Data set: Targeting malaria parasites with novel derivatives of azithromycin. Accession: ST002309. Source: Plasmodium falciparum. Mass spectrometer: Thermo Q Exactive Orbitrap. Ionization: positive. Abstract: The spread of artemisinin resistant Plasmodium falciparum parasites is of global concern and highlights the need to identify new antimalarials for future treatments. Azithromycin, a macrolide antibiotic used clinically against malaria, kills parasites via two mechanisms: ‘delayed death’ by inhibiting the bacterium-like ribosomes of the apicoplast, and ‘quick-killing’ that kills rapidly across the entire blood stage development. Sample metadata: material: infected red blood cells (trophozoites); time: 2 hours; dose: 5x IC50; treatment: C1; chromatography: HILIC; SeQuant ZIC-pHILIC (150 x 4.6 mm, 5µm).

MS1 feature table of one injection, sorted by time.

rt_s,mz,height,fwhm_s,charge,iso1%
359,664.349,2.9e4,21,-,-
360,402.882,1.3e5,119,-,-
360,1010.768,6.4e4,102,-,-
360,957.785,5.3e4,102,-,-
360,717.832,2.9e4,15,-,-
361,968.776,1.1e5,104,1,19
361,357.283,4.7e4,117,-,-
361,1041.769,3.8e4,61,-,-
361,1178.731,3.2e4,18,-,-
361,908.773,2.4e4,57,-,-
362,643.839,5.8e4,87,-,-
362,274.935,5.0e4,112,-,-
362,508.847,4.8e4,104,-,-
362,614.811,2.6e4,40,-,-
363,864.791,3.7e4,45,-,-
363,706.339,2.7e4,19,-,-
364,842.802,9.5e4,94,-,-
364,924.802,5.8e4,57,-,-
364,528.856,2.3e4,36,-,-
365,548.866,1.5e5,129,-,-
365,881.756,5.6e4,73,-,-
366,705.838,8.7e4,100,-,-
366,579.866,8.3e4,107,-,-
366,875.787,7.1e4,73,-,-
366,537.875,6.6e4,101,-,-
366,906.768,4.3e4,25,-,-
366,909.785,2.3e4,68,-,-
367,694.848,1.0e5,122,-,-
367,700.627,2.7e4,79,-,-
367,923.788,2.4e4,44,-,-
369,769.812,4.6e4,94,-,-
370,925.805,3.8e4,67,-,-
370,517.866,2.7e4,35,-,-
370,706.840,2.5e4,17,-,-
371,884.794,1.3e5,113,-,-
371,902.815,1.2e5,118,-,-
371,727.821,4.9e4,95,-,-
371,895.784,4.2e4,93,-,-
371,251.164,3.0e4,45,-,-
371,883.768,2.7e4,41,-,-
372,663.848,1.0e5,104,-,-
372,294.206,3.1e4,20,-,-
372,897.772,2.8e4,18,-,-
372,855.740,2.7e4,74,-,-
373,674.838,1.0e5,105,-,-
373,250.189,2.5e4,87,-,-
374,811.803,4.6e4,75,-,-
374,87.624,3.0e4,10,-,-
375,926.793,7.6e4,78,-,-
375,946.794,6.2e4,110,-,-
375,927.815,2.5e4,32,-,-
376,788.544,2.7e4,18,-,-
377,685.830,5.6e4,113,-,-
377,801.313,2.4e4,46,-,-
378,442.901,6.0e4,118,-,-
379,882.759,3.5e4,70,-,-
380,747.830,8.2e4,98,-,-
380,570.848,7.7e4,126,-,-
381,907.770,3.0e4,43,-,-
381,1032.753,2.6e4,35,-,-
383,879.738,2.6e4,64,-,-
384,901.804,5.2e4,91,-,-
384,748.330,2.6e4,34,2,58
386,486.833,3.6e4,11,-,-
389,432.816,2.9e4,17,-,-
389,948.771,2.5e4,8,-,-
391,698.792,2.5e4,67,-,-
393,592.833,3.2e4,50,-,-
393,284.222,2.7e4,79,-,-
393,885.295,2.7e4,24,2,114
393,679.512,2.5e4,19,-,-
394,789.820,8.4e4,102,-,-
394,1052.760,8.1e4,108,-,-
394,340.761,3.6e4,13,-,-
394,843.303,3.4e4,48,-,-
394,696.819,2.4e4,37,-,-
395,853.795,4.9e4,93,-,-
395,124.097,3.7e4,7,-,-
395,1105.742,3.2e4,23,-,-
395,107.070,2.3e4,7,-,-
396,298.097,1.0e5,6,1,19
396,621.857,1.0e5,103,-,-
396,192.069,6.8e4,5,-,-
396,1114.760,3.9e4,74,-,-
397,615.404,1.4e5,53,1,44
397,255.137,8.2e4,11,-,-
397,227.106,5.6e4,13,-,-
397,190.144,5.5e4,10,-,-
397,187.181,5.2e4,32,-,-
397,198.076,3.3e4,5,-,-
397,160.097,2.5e4,25,-,-
397,230.102,2.3e4,5,-,-
398,915.795,5.6e4,93,-,-
398,862.812,5.4e4,105,-,-
398,1074.740,2.7e4,18,-,-
399,358.893,4.9e4,99,-,-
399,1220.725,3.5e4,83,-,-
399,612.837,2.6e4,25,-,-
399,948.773,2.3e4,10,-,-
400,832.313,2.6e4,41,-,-
400,1011.268,2.5e4,25,2,74
401,495.884,3.8e4,15,-,-
402,592.801,2.5e4,32,-,-
403,632.848,1.6e5,122,-,-
403,831.812,7.6e4,99,-,-
404,801.812,3.0e4,34,-,-
405,717.330,2.5e4,32,-,-
406,130.159,5.5e4,111,-,-
406,453.892,2.6e4,17,-,-
407,676.810,3.9e4,99,-,-
408,1189.724,2.4e4,28,-,-
416,212.149,2.5e4,9,-,-
417,163.133,2.4e4,37,-,-
419,307.115,3.1e4,4,-,-
420,252.928,1.1e5,124,-,-
420,822.801,4.3e4,70,-,-
420,205.086,3.6e4,86,-,-
420,183.100,2.8e4,6,-,-
420,622.357,2.5e4,42,-,-
423,168.123,9.0e4,10,-,-
423,269.161,2.8e4,19,-,-
424,601.848,5.3e4,93,-,-
424,229.155,4.0e4,53,-,-
424,637.386,2.5e4,49,-,-
425,165.055,3.8e4,86,-,-
425,790.321,2.5e4,69,-,-
426,210.059,2.3e4,15,-,-
427,778.830,1.0e5,127,-,-
427,199.169,4.9e4,78,-,-
427,999.777,4.5e4,91,-,-
427,210.113,2.7e4,6,-,-
427,384.221,2.5e4,77,-,-
428,161.096,7.1e4,97,-,-
428,255.137,6.3e4,21,-,-
428,329.005,3.8e4,80,-,-
428,927.286,2.8e4,27,-,-
428,527.884,2.5e4,13,-,-
428,210.100,2.3e4,18,-,-
429,358.919,9.5e4,126,-,-
429,280.162,3.3e4,97,-,-
429,116.107,2.7e4,58,-,-
430,257.150,4.4e4,78,-,-
430,313.143,2.6e4,68,-,-
431,193.143,2.7e4,76,-,-
431,254.043,2.7e4,20,-,-
432,610.865,1.2e5,116,-,-
432,218.111,3.3e4,83,-,-
433,158.154,7.6e4,88,-,-
433,217.180,2.9e4,48,-,-
433,717.330,2.6e4,14,-,-
433,927.286,2.5e4,5,-,-
434,178.123,2.5e4,11,-,-
436,393.312,5.5e4,43,-,-
436,183.065,4.2e4,64,-,-
436,310.243,2.5e4,34,-,-
437,172.170,8.1e4,107,-,-
437,173.129,5.5e4,17,-,-
437,304.248,3.8e4,74,-,-
437,312.217,3.4e4,77,-,-
437,130.123,2.9e4,29,-,-
437,392.287,2.8e4,31,-,-
437,300.202,2.3e4,12,-,-
438,276.196,9.2e4,81,-,-
438,405.199,8.4e4,74,-,-
438,317.172,5.0e4,46,-,-
438,241.155,4.3e4,68,-,-
438,401.246,3.6e4,60,-,-
438,202.144,3.0e4,7,-,-
438,619.479,2.7e4,9,-,-
438,221.117,2.7e4,8,-,-
438,453.893,2.6e4,7,-,-
439,256.165,4.4e4,11,-,-
439,243.207,3.7e4,43,-,-
439,592.801,2.9e4,8,-,-
439,370.233,2.4e4,10,-,-
440,193.134,3.3e4,7,-,-
440,227.129,3.0e4,5,-,-
440,432.816,2.9e4,11,-,-
440,251.186,2.5e4,8,-,-
440,730.546,2.5e4,9,-,-
440,240.142,2.4e4,7,-,-
440,344.228,2.4e4,13,-,-
441,231.186,5.1e4,55,-,-
442,144.982,1.6e5,20,-,-
442,230.248,8.9e4,15,-,-
442,146.980,7.7e4,28,-,-
442,246.134,4.6e4,7,-,-
442,261.121,4.2e4,11,-,-
442,277.180,3.1e4,10,-,-
443,400.244,1.6e5,83,-,-
443,383.218,1.5e5,61,-,-
443,212.936,7.7e4,105,-,-
443,211.133,7.3e4,15,-,-
443,365.207,4.9e4,38,-,-
443,215.175,4.7e4,15,-,-
444,151.032,1.4e5,9,-,-
444,380.875,1.4e5,136,-,-
444,497.338,6.8e4,63,-,-
444,435.333,6.2e4,4,-,-
445,424.318,1.3e5,4,-,-
